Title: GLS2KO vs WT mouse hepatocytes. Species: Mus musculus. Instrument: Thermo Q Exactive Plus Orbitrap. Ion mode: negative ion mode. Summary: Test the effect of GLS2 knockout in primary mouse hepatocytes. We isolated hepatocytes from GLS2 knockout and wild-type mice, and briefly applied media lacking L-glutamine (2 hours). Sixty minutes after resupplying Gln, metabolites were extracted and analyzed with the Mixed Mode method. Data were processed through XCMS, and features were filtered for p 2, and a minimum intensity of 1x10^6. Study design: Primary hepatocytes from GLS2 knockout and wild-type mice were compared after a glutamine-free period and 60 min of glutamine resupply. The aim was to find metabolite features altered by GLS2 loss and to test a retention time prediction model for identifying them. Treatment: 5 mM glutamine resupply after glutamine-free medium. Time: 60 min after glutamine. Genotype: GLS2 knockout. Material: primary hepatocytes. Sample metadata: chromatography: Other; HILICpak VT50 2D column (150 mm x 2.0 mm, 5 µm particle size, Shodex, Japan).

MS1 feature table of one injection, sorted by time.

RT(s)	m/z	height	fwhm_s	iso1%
405	68.9958	4.2e4	3	-
405	828.3983	3.9e4	11	-
405	96.0091	3.5e4	21	-
406	127.0519	2.6e5	5	-
406	162.9125	2.4e5	20	-
406	650.5272	2.3e5	20	56
406	591.5686	2.3e5	20	-
406	126.7596	2.2e5	9	-
406	556.5984	2.2e5	22	-
406	621.5481	2.0e5	20	-
406	740.4610	1.8e5	20	27
406	93.0202	1.8e5	16	-
406	508.6236	1.4e5	22	-
406	706.4899	1.3e5	21	-
406	732.4733	1.3e5	22	-
406	764.4503	1.2e5	12	-
406	95.0201	1.2e5	14	-
406	709.4856	1.2e5	10	73
406	94.8310	1.0e5	9	-
406	503.6311	1.0e5	21	-
406	626.5405	8.3e4	19	-
406	113.1091	8.1e4	10	-
406	799.4194	4.3e4	7	-
406	730.4758	3.7e4	7	-
407	72.9931	2.5e5	25	-
407	566.5835	1.9e5	22	-
407	646.5331	1.4e5	20	-
407	707.4883	1.4e5	21	-
407	800.4181	1.3e5	20	-
407	675.5146	1.2e5	14	-
407	824.4047	1.2e5	21	-
407	684.5003	9.3e4	23	-
407	763.4518	9.2e4	12	-
407	158.0508	8.3e4	19	-
407	882.3646	8.0e4	11	70
407	628.5370	6.6e4	14	-
407	704.4935	6.6e4	6	-
407	576.5664	6.1e4	7	-
407	99.0497	5.6e4	15	-
407	885.3609	4.4e4	9	-
407	71.0071	4.3e4	9	-
407	129.0386	4.3e4	16	-
407	810.4006	4.1e4	14	-
407	84.0091	4.0e4	14	-
407	186.1136	3.8e4	14	-
407	647.5314	2.5e5	20	-
407	98.9668	2.5e5	24	-
407	854.3842	2.4e5	14	24
407	790.4330	1.9e5	21	-
407	852.3874	1.8e5	20	-
407	766.4477	1.7e5	10	-
407	825.4029	1.5e5	5	-
407	103.0636	1.4e5	16	-
407	823.4064	1.1e5	18	-
407	593.5654	1.1e5	21	-
407	132.9673	9.0e4	20	-
407	186.0771	8.8e4	21	-
407	392.7068	7.3e4	10	-
407	460.6483	6.1e4	6	-
407	242.8222	6.1e4	12	-
407	232.0358	5.5e4	12	-
407	158.0471	4.8e4	3	-
407	105.0637	4.7e4	16	-
407	788.4362	4.6e4	8	-
407	879.3681	4.2e4	10	-
407	269.2513	3.9e4	6	-
407	334.7479	3.7e4	6	-
407	225.0826	3.2e4	7	-
408	88.0040	2.1e5	34	-
408	614.5581	1.1e5	23	-
408	156.0666	1.0e5	29	-
408	126.9515	9.0e4	16	-
408	102.8506	5.6e4	23	-
408	93.3648	4.6e4	11	-
408	73.0068	3.5e4	7	-
409	158.0822	1.5e5	29	-
409	142.0509	1.4e5	18	-
409	827.3992	8.7e4	12	-
409	822.4073	8.5e4	19	-
409	188.0928	7.1e4	19	-
409	200.8369	5.7e4	9	-
409	848.3927	4.3e4	10	-
409	139.0513	4.2e4	6	-
409	145.0520	3.8e4	5	-
409	634.5260	3.3e4	7	-
409	121.0520	3.0e4	11	-
410	105.0193	2.4e5	14	-
410	851.3889	6.1e4	15	-
410	274.0850	3.2e4	13	-
411	84.0284	3.9e4	7	-
411	244.8193	3.3e4	12	-
412	454.7029	1.9e5	17	-
412	914.3382	9.2e4	10	-
412	135.0298	7.5e4	8	-
412	908.3470	6.1e4	12	-
412	686.5411	4.5e4	13	-
412	129.0556	3.6e4	25	-
412	147.0664	3.6e4	8	-
413	338.7858	2.5e5	17	-
413	334.7915	2.1e5	17	-
